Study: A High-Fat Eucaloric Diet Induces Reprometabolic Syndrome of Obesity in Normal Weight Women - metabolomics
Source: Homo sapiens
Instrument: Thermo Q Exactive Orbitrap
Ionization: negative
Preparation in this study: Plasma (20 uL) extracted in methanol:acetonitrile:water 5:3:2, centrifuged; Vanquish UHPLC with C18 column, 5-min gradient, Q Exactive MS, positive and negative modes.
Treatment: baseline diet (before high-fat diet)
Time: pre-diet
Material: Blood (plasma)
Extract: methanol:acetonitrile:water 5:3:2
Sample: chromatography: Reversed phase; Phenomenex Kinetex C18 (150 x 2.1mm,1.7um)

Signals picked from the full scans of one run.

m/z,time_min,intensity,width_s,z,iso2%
268.096,2.67,7.6e4,3,-,-
112.998,2.67,6.7e4,5,-,-
148.087,2.67,9.2e4,17,-,-
235.074,2.67,8.5e4,2,-,-
141.066,2.67,8.3e4,3,-,-
144.043,2.67,8.2e4,3,-,-
87.044,2.67,7.6e4,6,-,-
217.120,2.67,7.5e4,4,-,-
239.060,2.68,2.4e5,3,-,-
205.966,2.68,9.5e4,12,-,-
176.082,2.68,1.9e5,48,-,-
116.923,2.68,1.7e5,13,-,-
84.019,2.68,8.6e4,3,-,-
126.066,2.68,7.5e4,2,-,-
256.847,2.68,7.0e4,5,-,-
101.023,2.70,8.6e4,21,-,-
213.097,2.70,7.4e4,4,-,-
392.283,2.70,2.1e5,4,-,-
144.922,2.70,1.2e5,22,-,-
509.362,2.70,1.2e5,13,-,-
118.003,2.70,9.7e4,4,-,-
112.039,2.70,9.6e4,18,-,-
214.085,2.70,8.0e4,7,-,-
817.581,2.70,6.1e4,2,-,-
136.890,2.71,2.9e5,23,-,-
135.894,2.71,1.6e5,5,-,-
536.381,2.71,1.3e5,13,-,-
315.210,2.71,1.1e5,2,-,-
581.456,2.72,3.4e5,2,-,-
69.808,2.72,3.2e5,2,-,-
379.159,2.72,2.0e5,2,-,-
154.040,2.72,1.1e5,7,-,-
521.395,2.72,7.9e4,4,-,-
256.132,2.72,6.7e4,6,-,-
156.944,2.72,5.6e4,2,-,-
753.626,2.72,1.7e5,2,1,-
67.726,2.72,1.7e5,3,-,-
419.152,2.72,1.5e5,2,-,-
429.213,2.72,8.3e4,4,-,-
740.520,2.72,8.0e4,16,-,-
139.069,2.72,7.5e4,7,-,-
392.320,2.72,7.2e4,6,-,-
87.839,2.73,1.4e5,7,-,-
792.578,2.73,1.2e5,17,-,-
557.458,2.73,1.2e5,4,-,-
375.319,2.73,1.2e5,12,-,-
161.913,2.73,1.0e5,23,-,-
231.089,2.73,7.8e4,8,-,-
891.468,2.73,7.1e4,5,-,-
615.361,2.73,7.0e4,4,-,-
403.325,2.73,1.6e5,50,-,-
389.283,2.73,1.6e5,50,-,-
110.023,2.73,9.1e4,10,-,-
463.344,2.73,8.4e4,2,-,-
186.086,2.73,7.2e4,2,-,-
375.269,2.74,1.4e5,15,-,-
281.127,2.74,9.2e4,3,-,-
587.340,2.74,7.9e4,3,-,-
284.127,2.74,7.5e4,5,-,-
238.110,2.74,6.4e4,2,-,-
743.545,2.75,8.8e4,3,-,-
551.363,2.75,8.4e4,3,-,-
184.915,2.76,8.1e4,10,-,-
123.038,2.76,7.5e4,8,-,-
205.109,2.76,7.0e4,3,-,-
87.044,2.76,8.2e4,12,-,-
256.846,2.77,7.5e4,11,-,-
171.138,2.77,6.1e4,8,-,-
212.057,2.78,6.8e4,4,-,-
149.035,2.78,6.5e4,3,-,-
269.249,2.78,5.7e4,5,-,-
188.082,2.78,6.2e4,2,-,-
571.513,2.79,1.7e5,2,-,-
389.289,2.79,1.7e5,9,-,-
160.934,2.79,1.7e5,17,-,-
171.102,2.79,6.5e4,4,-,-
209.083,2.81,8.7e4,3,-,-
268.095,2.81,8.2e4,3,-,-
688.582,2.82,1.3e5,49,-,-
597.530,2.82,8.7e4,2,-,-
186.086,2.82,6.6e4,3,-,-
415.307,2.82,1.7e5,2,-,-
401.291,2.82,1.3e5,2,-,-
858.527,2.82,8.3e4,10,-,-
387.294,2.82,5.3e4,3,-,-
216.853,2.83,2.9e5,23,-,-
217.854,2.83,8.6e4,10,-,-
84.019,2.83,8.2e4,6,-,-
156.944,2.83,7.3e4,4,-,-
768.551,2.83,7.0e4,6,-,-
617.482,2.83,6.9e4,5,-,-
777.561,2.84,7.8e4,2,-,-
471.264,2.84,5.1e4,3,-,-
392.309,2.84,2.5e5,38,-,-
587.340,2.84,9.7e4,3,-,-
375.314,2.84,8.2e4,4,-,-
817.581,2.85,8.8e4,10,-,-
194.905,2.85,8.7e4,12,-,-
149.035,2.85,7.1e4,7,-,-
87.839,2.85,1.2e5,4,-,-
214.084,2.85,7.5e4,6,-,-
221.104,2.85,7.0e4,7,-,-
169.061,2.85,6.5e4,7,-,-
124.058,2.86,9.5e4,17,-,-
205.966,2.86,8.9e4,5,-,-
206.076,2.86,7.8e4,3,-,-
205.109,2.86,7.5e4,6,-,-
239.069,2.86,6.1e4,3,-,-
113.071,2.87,6.4e4,6,-,-
100.998,2.87,4.0e5,2,-,-
209.083,2.87,8.2e4,4,-,-
176.065,2.87,7.9e4,4,-,-
101.034,2.87,7.3e4,8,-,-
234.100,2.87,6.5e4,5,-,-
415.322,2.88,1.1e5,3,-,-
112.998,2.88,7.2e4,3,-,-
189.097,2.88,6.3e4,5,-,-
743.544,2.88,9.9e4,7,-,-
818.591,2.88,7.1e4,13,-,-
186.067,2.90,8.9e4,4,-,-
232.120,2.90,8.3e4,6,-,-
259.095,2.90,8.2e4,4,-,-
185.070,2.90,8.1e4,3,-,-
273.111,2.90,8.1e4,2,-,-
185.066,2.90,8.0e4,4,-,-
281.116,2.90,7.6e4,3,-,-
294.111,2.90,7.5e4,2,-,-
184.070,2.90,7.1e4,3,-,-
229.073,2.90,6.9e4,3,-,-
203.068,2.90,6.7e4,2,-,-
468.378,2.90,1.2e5,4,-,-
238.110,2.90,9.5e4,5,-,-
186.086,2.91,8.1e4,3,-,-
201.906,2.91,7.9e4,12,-,-
467.374,2.92,3.8e5,4,-,-
281.127,2.92,1.2e5,9,-,-
110.023,2.92,1.0e5,3,-,-
341.270,2.92,8.8e4,2,-,-
785.671,2.92,8.8e4,10,-,-
271.095,2.92,8.2e4,3,-,-
141.029,2.92,7.7e4,2,-,-
140.045,2.92,3.3e5,61,-,-
111.055,2.92,2.2e5,17,-,-
180.077,2.92,1.8e5,27,-,-
217.073,2.92,1.3e5,32,-,-
137.071,2.92,1.3e5,9,-,-
87.839,2.92,1.2e5,3,-,-
231.089,2.92,9.8e4,10,-,-
146.965,2.92,8.7e4,12,-,-
77.013,2.92,8.4e4,14,-,-
108.046,2.92,7.5e4,2,-,-
206.068,2.93,8.5e4,2,-,-
84.021,2.93,8.0e4,2,-,-
178.081,2.93,6.6e4,4,-,-
473.385,2.93,1.7e5,25,-,-
244.120,2.93,9.0e4,5,-,-
535.406,2.93,8.5e4,17,-,-
217.854,2.93,6.8e4,2,-,-
113.071,2.93,6.2e4,2,-,-
614.359,2.94,2.4e5,3,1,-
329.288,2.94,2.0e5,14,-,-
97.328,2.94,7.6e4,31,-,-
156.944,2.94,7.2e4,3,-,-
767.543,2.96,3.3e5,21,-,-
701.535,2.96,1.6e5,19,-,-
340.204,2.96,8.4e4,10,-,-
242.176,2.96,2.1e5,2,-,-
101.023,2.96,7.9e4,3,-,-
835.533,2.97,3.4e5,13,-,-
447.349,2.97,1.6e5,11,-,-
612.386,2.97,1.4e5,11,-,-
669.299,2.97,1.2e5,6,-,-
594.376,2.97,1.1e5,11,-,-
178.061,2.97,3.6e5,61,-,-
87.839,2.97,1.8e5,8,-,-
232.084,2.97,1.5e5,14,-,-
509.362,2.97,1.5e5,5,-,-
269.249,2.97,1.4e5,2,-,-
587.340,2.97,1.2e5,3,-,-
112.998,2.97,1.1e5,5,-,-
612.332,2.97,1.1e5,42,-,-
117.932,2.97,9.4e4,3,-,-
149.082,2.98,3.9e5,7,-,-
254.116,2.98,3.8e5,21,-,-
191.093,2.98,3.7e5,14,-,-
251.105,2.98,3.7e5,6,-,-
230.105,2.98,3.6e5,14,-,-
135.055,2.98,3.6e5,14,-,-
197.083,2.98,3.4e5,12,-,-
176.093,2.98,3.4e5,28,-,-
201.078,2.98,3.2e5,14,-,-
241.084,2.98,3.2e5,12,-,-
187.098,2.98,3.1e5,13,-,-
241.121,2.98,3.1e5,14,-,-
218.104,2.98,3.0e5,5,-,-
164.082,2.98,2.9e5,16,-,-
257.115,2.98,2.9e5,3,-,-
117.044,2.98,2.9e5,10,-,-
174.066,2.98,2.7e5,47,-,-
203.093,2.98,2.6e5,14,-,-
